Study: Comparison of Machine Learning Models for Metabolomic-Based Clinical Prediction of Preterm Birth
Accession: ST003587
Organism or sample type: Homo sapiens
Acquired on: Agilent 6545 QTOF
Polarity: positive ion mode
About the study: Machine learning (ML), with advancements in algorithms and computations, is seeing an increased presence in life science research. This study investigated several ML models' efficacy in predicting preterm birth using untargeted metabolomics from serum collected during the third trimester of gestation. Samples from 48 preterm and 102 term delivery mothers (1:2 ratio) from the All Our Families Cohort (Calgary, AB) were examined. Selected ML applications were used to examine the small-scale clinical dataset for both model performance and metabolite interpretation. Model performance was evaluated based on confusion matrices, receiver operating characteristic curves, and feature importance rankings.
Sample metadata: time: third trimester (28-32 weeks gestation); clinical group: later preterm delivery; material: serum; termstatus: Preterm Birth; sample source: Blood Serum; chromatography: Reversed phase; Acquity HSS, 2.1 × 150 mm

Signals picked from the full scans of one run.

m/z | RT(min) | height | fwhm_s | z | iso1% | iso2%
311.928 | 13.47 | 3.4e2 | 7 | - | - | -
366.138 | 13.49 | 3.3e2 | 24 | - | - | -
464.892 | 13.49 | 3.0e2 | 6 | - | - | -
111.020 | 13.51 | 5.4e2 | 25 | - | - | -
116.971 | 13.53 | 3.4e2 | 3 | - | - | -
101.070 | 13.54 | 4.5e2 | 13 | - | - | -
244.884 | 13.55 | 2.7e2 | 8 | - | - | -
116.971 | 13.61 | 2.9e2 | 1 | - | - | -
90.976 | 13.64 | 3.3e2 | 6 | - | - | -
379.915 | 13.67 | 3.7e2 | 5 | - | - | -
145.985 | 13.69 | 5.0e2 | 89 | - | - | -
101.071 | 13.69 | 2.9e2 | 5 | - | - | -
113.947 | 13.72 | 2.8e2 | 7 | - | - | -
57.934 | 13.72 | 3.1e2 | 3 | - | - | -
285.911 | 13.72 | 2.4e2 | 4 | - | - | -
157.083 | 13.74 | 3.3e2 | 9 | - | - | -
298.345 | 13.76 | 2.5e2 | 4 | - | - | -
118.085 | 13.77 | 2.6e2 | 4 | - | - | -
147.952 | 13.78 | 2.8e2 | 3 | - | - | -
192.945 | 13.78 | 2.4e2 | 8 | - | - | -
447.902 | 13.79 | 2.8e2 | 6 | - | - | -
260.931 | 13.80 | 3.2e2 | 25 | - | - | -
160.949 | 13.82 | 2.9e2 | 3 | - | - | -
90.976 | 13.82 | 4.0e2 | 35 | - | - | -
157.084 | 13.83 | 2.8e2 | 5 | - | - | -
379.915 | 13.84 | 3.1e2 | 4 | - | - | -
101.071 | 13.86 | 3.1e2 | 11 | - | - | -
70.991 | 13.86 | 3.6e2 | 1 | - | - | -
102.954 | 13.88 | 2.8e2 | 3 | - | - | -
379.915 | 13.90 | 3.0e2 | 12 | - | - | -
160.948 | 13.90 | 2.8e2 | 6 | - | - | -
967.065 | 13.91 | 2.5e2 | 2 | - | - | -
285.911 | 13.92 | 2.9e2 | 8 | - | - | -
311.929 | 13.93 | 2.5e2 | 4 | - | - | -
147.952 | 13.94 | 3.2e2 | 11 | - | - | -
157.084 | 13.94 | 2.9e2 | 3 | - | - | -
64.016 | 13.95 | 3.2e2 | 7 | - | - | -
74.938 | 13.95 | 2.8e2 | 3 | - | - | -
252.973 | 13.97 | 2.5e2 | 4 | - | - | -
633.147 | 13.98 | 4.4e2 | 3 | - | - | -
91.008 | 13.98 | 2.9e2 | 3 | - | - | -
494.564 | 13.98 | 6.4e2 | 73 | - | - | -
447.902 | 13.98 | 2.5e2 | 1 | - | - | -
260.931 | 14.00 | 3.1e2 | 5 | - | - | -
323.883 | 14.01 | 2.8e2 | 7 | - | - | -
285.911 | 14.03 | 3.9e2 | 23 | - | - | -
252.972 | 14.03 | 2.8e2 | 1 | - | - | -
86.941 | 14.07 | 3.0e2 | 3 | - | - | -
519.399 | 14.08 | 3.1e2 | 3 | - | - | -
341.197 | 14.08 | 3.1e2 | 3 | - | - | -
388.210 | 14.09 | 4.9e2 | 22 | - | - | -
382.223 | 14.09 | 4.2e2 | 3 | - | - | -
379.915 | 14.12 | 3.4e2 | 12 | - | - | -
118.085 | 14.12 | 3.0e2 | 3 | - | - | -
365.135 | 14.13 | 1.4e3 | 92 | - | - | -
105.953 | 14.13 | 9.7e2 | 90 | - | - | -
311.928 | 14.13 | 2.8e2 | 6 | - | - | -
967.063 | 14.15 | 2.6e2 | 3 | - | - | -
337.103 | 14.16 | 5.6e2 | 89 | - | - | -
125.972 | 14.16 | 4.0e2 | 33 | - | - | -
298.344 | 14.16 | 3.0e2 | 2 | - | - | -
100.112 | 14.18 | 2.9e2 | 3 | - | - | -
418.327 | 14.20 | 3.8e2 | 5 | - | - | -
464.893 | 14.20 | 2.8e2 | 2 | - | - | -
101.070 | 14.22 | 3.4e2 | 3 | - | - | -
91.008 | 14.23 | 4.1e2 | 3 | - | - | -
260.931 | 14.24 | 2.5e2 | 4 | - | - | -
75.945 | 14.25 | 3.6e2 | 33 | - | - | -
157.083 | 14.25 | 3.4e2 | 2 | - | - | -
86.941 | 14.25 | 3.1e2 | 2 | - | - | -
70.991 | 14.27 | 3.5e2 | 11 | - | - | -
269.208 | 14.28 | 4.8e2 | 89 | - | - | -
57.934 | 14.31 | 4.5e2 | 32 | - | - | -
388.211 | 14.34 | 3.1e2 | 3 | - | - | -
100.112 | 14.34 | 2.5e2 | 2 | - | - | -
379.915 | 14.35 | 3.0e2 | 3 | - | - | -
91.008 | 14.36 | 3.3e2 | 9 | - | - | -
366.137 | 14.36 | 2.8e2 | 4 | - | - | -
523.599 | 14.37 | 5.8e2 | 63 | - | - | -
157.083 | 14.37 | 3.3e2 | 9 | - | - | -
101.071 | 14.39 | 3.4e2 | 3 | - | - | -
413.265 | 14.40 | 6.5e2 | 5 | - | - | -
285.911 | 14.40 | 3.3e2 | 6 | - | - | -
124.963 | 14.40 | 3.0e2 | 2 | - | - | -
447.902 | 14.42 | 3.2e2 | 13 | - | - | -
323.883 | 14.42 | 3.6e2 | 20 | - | - | -
102.954 | 14.42 | 3.4e2 | 11 | - | - | -
306.894 | 14.46 | 4.6e2 | 69 | - | - | -
64.016 | 14.46 | 2.8e2 | 4 | - | - | -
379.915 | 14.47 | 3.1e2 | 6 | - | - | -
393.296 | 14.47 | 8.5e2 | 5 | - | - | -
285.911 | 14.49 | 3.3e2 | 5 | - | - | -
90.976 | 14.50 | 4.0e2 | 13 | - | - | -
412.319 | 14.51 | 5.8e2 | 189 | - | - | -
298.345 | 14.51 | 2.8e2 | 4 | - | - | -
584.260 | 14.55 | 4.6e2 | 5 | - | - | -
629.233 | 14.55 | 3.8e2 | 4 | - | - | -
299.138 | 14.55 | 4.6e2 | 5 | - | - | -
641.189 | 14.58 | 2.8e2 | 4 | - | - | -
294.937 | 14.61 | 3.2e2 | 5 | - | - | -
64.016 | 14.61 | 2.9e2 | 2 | - | - | -
100.112 | 14.62 | 3.5e2 | 3 | - | - | -
388.210 | 14.63 | 5.4e2 | 13 | - | - | -
461.271 | 14.63 | 3.2e2 | 6 | - | - | -
430.911 | 14.68 | 2.3e2 | 4 | - | - | -
339.344 | 14.70 | 8.9e2 | 6 | - | - | -
190.977 | 14.70 | 3.3e2 | 8 | - | - | -
118.086 | 14.71 | 4.8e2 | 12 | - | - | -
187.983 | 14.71 | 8.5e2 | 18 | - | - | -
247.877 | 14.72 | 3.9e2 | 10 | - | - | -
99.512 | 14.72 | 3.9e2 | 8 | - | - | -
128.963 | 14.72 | 1.2e3 | 16 | - | - | -
244.884 | 14.72 | 8.2e2 | 16 | - | - | -
165.991 | 14.73 | 7.0e2 | 7 | - | - | -
116.971 | 14.73 | 6.5e2 | 24 | - | - | -
494.809 | 14.73 | 4.6e2 | 11 | - | - | -
57.934 | 14.74 | 9.7e2 | 12 | - | - | -
74.938 | 14.74 | 4.9e2 | 18 | - | - | -
84.945 | 14.74 | 1.5e3 | 14 | - | - | -
125.972 | 14.74 | 7.8e2 | 12 | - | - | -
70.495 | 14.74 | 6.8e2 | 7 | - | - | -
59.930 | 14.74 | 4.2e2 | 12 | - | - | -
215.889 | 14.74 | 3.8e2 | 8 | - | - | -
162.945 | 14.75 | 1.5e3 | 11 | - | - | -
138.980 | 14.75 | 1.5e3 | 8 | - | - | -
78.999 | 14.75 | 1.1e3 | 8 | - | - | -
147.952 | 14.75 | 6.2e2 | 15 | - | - | -
71.492 | 14.75 | 4.9e2 | 8 | - | - | -
102.954 | 14.76 | 6.6e2 | 14 | - | - | -
83.996 | 14.76 | 4.0e2 | 4 | - | - | -
127.971 | 14.76 | 3.8e2 | 10 | - | - | -
349.906 | 14.76 | 2.5e2 | 5 | - | - | -
111.020 | 14.76 | 1.5e3 | 12 | - | - | -
188.978 | 14.76 | 1.1e3 | 17 | - | - | -
71.990 | 14.76 | 8.7e2 | 7 | - | - | -
285.911 | 14.76 | 8.3e2 | 12 | - | - | -
112.018 | 14.76 | 6.8e2 | 11 | - | - | -
79.997 | 14.76 | 4.6e2 | 7 | - | - | -
453.783 | 14.76 | 3.7e2 | 9 | - | - | -
302.896 | 14.76 | 3.6e2 | 8 | - | - | -
73.930 | 14.76 | 3.0e2 | 4 | - | - | -
92.503 | 14.77 | 1.4e3 | 9 | - | - | -
87.936 | 14.77 | 1.2e3 | 12 | - | - | -
202.978 | 14.77 | 8.9e2 | 8 | - | - | -
75.945 | 14.77 | 7.2e2 | 16 | - | - | -
86.941 | 14.77 | 5.6e2 | 15 | - | - | -
97.953 | 14.77 | 4.6e2 | 7 | - | - | -
93.503 | 14.77 | 4.4e2 | 9 | - | - | -
117.959 | 14.77 | 1.3e3 | 12 | - | - | -
92.006 | 14.78 | 1.2e3 | 8 | - | - | -
241.889 | 14.78 | 3.2e2 | 3 | - | - | -
282.915 | 14.78 | 2.8e2 | 3 | - | - | -
113.947 | 14.78 | 7.5e2 | 14 | - | - | -
77.940 | 14.78 | 3.3e2 | 7 | - | - | -
432.236 | 14.79 | 3.0e2 | 7 | - | - | -
163.075 | 14.83 | 4.4e2 | 12 | - | - | -
430.913 | 14.83 | 3.1e2 | 4 | - | - | -
415.210 | 14.84 | 3.7e2 | 13 | - | - | -
876.799 | 14.89 | 3.4e2 | 7 | - | - | -
252.972 | 14.91 | 5.7e2 | 28 | - | - | -
430.913 | 14.92 | 3.0e2 | 6 | - | - | -
653.426 | 14.93 | 2.9e2 | 5 | - | - | -
423.250 | 14.94 | 3.7e2 | 23 | - | - | -
380.208 | 14.97 | 4.1e2 | 6 | - | - | -
141.958 | 14.99 | 4.7e2 | 7 | - | - | -
395.218 | 15.01 | 4.0e2 | 9 | - | - | -
441.296 | 15.05 | 4.5e2 | 1 | - | - | -
294.938 | 15.10 | 3.6e2 | 17 | - | - | -
118.122 | 15.27 | 3.5e2 | 20 | - | - | -
925.013 | 15.29 | 3.2e2 | 7 | - | - | -
967.063 | 15.35 | 3.3e2 | 3 | - | - | -
143.033 | 15.41 | 3.7e2 | 18 | - | - | -
143.033 | 15.57 | 3.2e2 | 5 | - | - | -
294.938 | 15.60 | 3.7e2 | 19 | - | - | -
430.911 | 15.66 | 3.6e2 | 15 | - | - | -
143.033 | 15.72 | 3.1e2 | 9 | - | - | -
430.911 | 15.74 | 3.1e2 | 5 | - | - | -
967.062 | 15.79 | 2.6e2 | 2 | - | - | -
118.122 | 15.82 | 4.2e2 | 35 | - | - | -
925.014 | 15.85 | 3.4e2 | 52 | - | - | -
143.033 | 15.88 | 3.6e2 | 25 | - | - | -
430.912 | 15.91 | 3.1e2 | 10 | - | - | -
338.341 | 16.01 | 2.7e2 | 3 | - | - | -
430.912 | 16.02 | 3.1e2 | 3 | - | - | -
294.938 | 16.04 | 2.8e2 | 4 | - | - | -
118.122 | 16.09 | 3.1e2 | 2 | - | - | -
294.937 | 16.14 | 2.8e2 | 8 | - | - | -
430.912 | 16.19 | 3.3e2 | 10 | - | - | -
143.033 | 16.31 | 2.8e2 | 5 | - | - | -
925.013 | 16.34 | 3.8e2 | 37 | - | - | -
430.912 | 16.34 | 3.2e2 | 5 | - | - | -
143.033 | 16.41 | 3.3e2 | 2 | - | - | -
338.341 | 16.41 | 2.7e2 | 2 | - | - | -
430.911 | 16.42 | 2.9e2 | 8 | - | - | -
294.938 | 16.43 | 3.4e2 | 9 | - | - | -
967.064 | 16.43 | 2.7e2 | 4 | - | - | -
118.122 | 16.45 | 3.5e2 | 12 | - | - | -
430.911 | 16.68 | 3.7e2 | 16 | - | - | -
294.938 | 16.71 | 3.6e2 | 7 | - | - | -
967.063 | 16.75 | 2.8e2 | 2 | - | - | -
143.033 | 16.85 | 3.5e2 | 4 | - | - | -
967.062 | 16.95 | 2.7e2 | 8 | - | - | -
925.014 | 17.02 | 3.4e2 | 11 | - | - | -
143.033 | 17.04 | 3.7e2 | 11 | - | - | -
118.122 | 17.06 | 3.9e2 | 42 | - | - | -
294.938 | 17.11 | 2.8e2 | 3 | - | - | -
430.911 | 17.14 | 3.1e2 | 8 | - | - | -
967.062 | 17.17 | 2.8e2 | 4 | - | - | -
294.938 | 17.26 | 2.7e2 | 4 | - | - | -
925.014 | 17.32 | 3.1e2 | 14 | - | - | -
338.339 | 17.35 | 3.7e2 | 3 | - | - | -
143.033 | 17.44 | 3.9e2 | 18 | - | - | -
430.912 | 17.50 | 3.6e2 | 6 | - | - | -
925.014 | 17.56 | 3.6e2 | 17 | - | - | -
143.033 | 17.63 | 4.0e2 | 9 | - | - | -
967.063 | 17.63 | 2.7e2 | 7 | - | - | -
430.912 | 17.72 | 2.8e2 | 10 | - | - | -
925.013 | 17.78 | 3.6e2 | 7 | - | - | -
143.033 | 17.80 | 3.5e2 | 12 | - | - | -
294.937 | 17.83 | 3.2e2 | 6 | - | - | -
118.122 | 17.90 | 4.1e2 | 43 | - | - | -
430.913 | 17.93 | 3.5e2 | 5 | - | - | -
143.033 | 17.94 | 3.3e2 | 18 | - | - | -
294.938 | 17.98 | 3.2e2 | 6 | - | - | -
430.912 | 18.02 | 3.4e2 | 10 | - | - | -
294.937 | 18.05 | 2.8e2 | 3 | - | - | -
118.122 | 18.06 | 3.7e2 | 8 | - | - | -
925.014 | 18.11 | 3.9e2 | 37 | - | - | -
338.340 | 18.13 | 3.0e2 | 2 | - | - | -
294.937 | 18.15 | 2.6e2 | 5 | - | - | -
430.911 | 18.25 | 3.0e2 | 12 | - | - | -
143.033 | 18.35 | 3.6e2 | 8 | - | - | -
294.938 | 18.38 | 3.0e2 | 5 | - | - | -
967.063 | 18.47 | 3.0e2 | 5 | - | - | -
430.912 | 18.50 | 3.3e2 | 7 | - | - | -
143.033 | 18.57 | 3.9e2 | 9 | - | - | -
967.065 | 18.57 | 2.6e2 | 2 | - | - | -
430.913 | 18.58 | 3.2e2 | 3 | - | - | -
294.937 | 18.59 | 2.7e2 | 4 | - | - | -
338.340 | 18.63 | 2.7e2 | 2 | - | - | -
143.033 | 18.66 | 3.9e2 | 2 | - | - | -
294.937 | 18.69 | 2.7e2 | 4 | - | - | -
430.912 | 18.76 | 3.3e2 | 8 | - | - | -
967.063 | 18.84 | 2.8e2 | 4 | - | - | -
143.033 | 18.89 | 3.0e2 | 4 | - | - | -
